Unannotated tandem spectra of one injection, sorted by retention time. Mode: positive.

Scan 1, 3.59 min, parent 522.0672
450.042 1
378.025 11
306.004 15
278.009 32
275.007 1
262.014 4
251.993 15
235.998 4
233.982 100
217.988 5
205.987 16
189.992 3
177.993 8
151.977 1
133.966 3

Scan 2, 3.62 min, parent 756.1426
450.045 9
378.026 21
306.004 20
278.009 29
251.992 12
235.998 3
233.982 100
217.988 6
205.988 13
177.993 4
85.881 2
52.997 2

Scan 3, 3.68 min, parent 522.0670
378.025 13
306.004 17
278.009 34
275.009 1
262.014 3
251.993 14
235.998 4
233.982 100
217.988 4
205.987 17
189.992 2
177.992 8
175.977 1
161.961 1
133.966 3
116.964 1

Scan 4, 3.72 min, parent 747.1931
667.610 2
511.318 2
315.202 2
315.019 2
279.045 100
242.999 3
207.024 60
205.029 2
184.183 2
135.003 13
74.988 2

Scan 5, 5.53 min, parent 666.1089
522.068 7
450.046 20
378.025 28
350.031 3
332.020 2
306.003 23
278.009 48
275.008 1
262.014 7
251.993 15
250.014 2
246.019 1
235.998 6
233.982 100
232.002 1
217.988 6
205.987 12
189.992 2
188.985 2
188.014 1
187.988 2
177.992 2
175.977 2
143.987 8
133.966 2
131.951 2
116.963 5
90.948 2
72.938 1

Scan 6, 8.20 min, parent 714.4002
478.201 3
439.182 3
438.171 4
399.146 3
398.142 3
385.168 51
384.168 5
367.202 3
367.157 38
366.151 8
350.153 5
349.146 36
348.141 6
332.144 9
330.128 2
308.094 3
285.079 23
284.071 13
275.058 3
273.042 3
271.063 4
267.068 100
266.059 12
259.063 3
257.083 4
245.047 49
244.039 3
243.031 3
239.074 2
238.066 3
229.053 4
227.037 8
165.971 2
128.963 3
90.948 3
55.935 4

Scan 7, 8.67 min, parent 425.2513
425.252 100
366.152 8
338.154 4
335.220 87
317.210 10
299.167 3
284.071 7
275.059 4
268.063 3
262.050 7
253.054 3
245.047 58
244.039 22
243.031 4
240.045 5
228.045 6
227.036 6
196.019 3
195.100 4
187.006 3
170.003 3
161.962 4
159.982 3
151.977 4
144.958 5
133.966 4
131.986 4
129.971 3
128.963 8
113.021 7
90.948 9
82.941 2
73.945 2
72.938 10
55.935 9

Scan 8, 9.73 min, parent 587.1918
587.188 7
576.349 5
555.163 27
431.113 84
416.092 12
399.087 64
371.093 23
368.069 7
339.066 6
271.060 7
259.098 5
255.065 9
167.070 6
137.060 100

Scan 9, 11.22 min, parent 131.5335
116.972 4
115.964 30
113.964 3
111.020 13
106.015 1
100.014 1
99.013 1
98.961 1
97.010 39
88.004 100
87.004 3
78.999 4

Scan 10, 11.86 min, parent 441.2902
441.296 100
438.340 5
156.038 5
121.101 7
109.101 10
97.101 6
96.932 5
83.086 14
81.070 7
69.070 7

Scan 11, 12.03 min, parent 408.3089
406.293 3
404.856 1
362.302 2
266.173 27
250.178 97
248.162 8
236.162 10
222.183 3
221.175 34
220.167 3
206.152 11
206.116 1
192.136 13
179.128 2
178.120 16
164.105 17
152.069 1
150.089 13
138.052 1
137.081 3
136.073 11
123.066 2
122.058 7
108.042 8
95.034 3
94.027 35
81.019 100

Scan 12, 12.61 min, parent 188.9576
188.958 5
165.942 11
147.931 77
106.905 100

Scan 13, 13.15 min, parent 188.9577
188.958 4
165.942 10
147.931 81
106.905 100

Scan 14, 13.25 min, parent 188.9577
188.958 4
165.942 10
147.931 80
106.905 100

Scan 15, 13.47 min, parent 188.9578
188.958 4
165.942 10
147.931 84
106.905 100

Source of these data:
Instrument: Q Exactive
This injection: material: Pickles; extract: methanol-water 1:1; method: reverse phase C18, positive ESI, Q Exactive
Study: Burger ingredients common human diet
